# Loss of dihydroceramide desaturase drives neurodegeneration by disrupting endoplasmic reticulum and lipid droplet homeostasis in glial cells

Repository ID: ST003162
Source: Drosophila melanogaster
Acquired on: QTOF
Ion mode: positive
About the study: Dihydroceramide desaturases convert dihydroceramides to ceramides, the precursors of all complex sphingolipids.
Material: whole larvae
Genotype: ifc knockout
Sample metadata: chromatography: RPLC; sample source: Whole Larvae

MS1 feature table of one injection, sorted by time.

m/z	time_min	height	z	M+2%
371.327	3.36	2.9e3	-	-
111.055	3.36	1.4e3	-	-
968.672	3.38	5.3e3	1	19
426.261	3.39	1.8e3	-	-
391.269	3.39	1.6e3	-	-
478.374	3.39	1.4e3	-	-
244.227	3.40	3.2e3	1	-
413.251	3.40	2.4e3	-	-
492.389	3.40	1.9e3	-	-
517.355	3.40	1.8e3	2	-
453.229	3.40	2.2e3	-	-
528.899	3.40	1.8e3	-	-
924.646	3.41	7.5e3	1	16
770.804	3.42	2.0e3	-	-
495.842	3.43	2.4e3	-	-
282.279	3.43	1.9e3	1	-
462.833	3.43	1.4e3	2	-
972.646	3.44	1.4e3	-	-
314.305	3.45	3.6e3	1	-
94.040	3.45	1.7e3	-	-
473.830	3.46	2.1e3	-	-
93.042	3.46	1.5e3	-	-
580.296	3.47	1.5e3	-	-
105.954	3.48	6.1e3	-	-
473.328	3.49	3.6e3	1	-
928.620	3.49	2.5e3	1	23
597.303	3.49	2.2e3	1	-
490.291	3.49	1.4e3	-	-
579.293	3.49	4.2e3	-	-
256.263	3.49	2.0e3	1	-
90.935	3.50	1.4e3	-	-
427.315	3.52	8.9e3	2	-
258.279	3.52	5.7e3	1	-
113.061	3.52	2.2e3	-	-
346.223	3.52	1.8e3	-	-
884.593	3.53	5.0e3	1	16
451.315	3.53	3.5e3	2	-
476.278	3.53	1.4e3	-	-
455.385	3.54	6.0e3	1	7
458.395	3.55	2.0e3	-	-
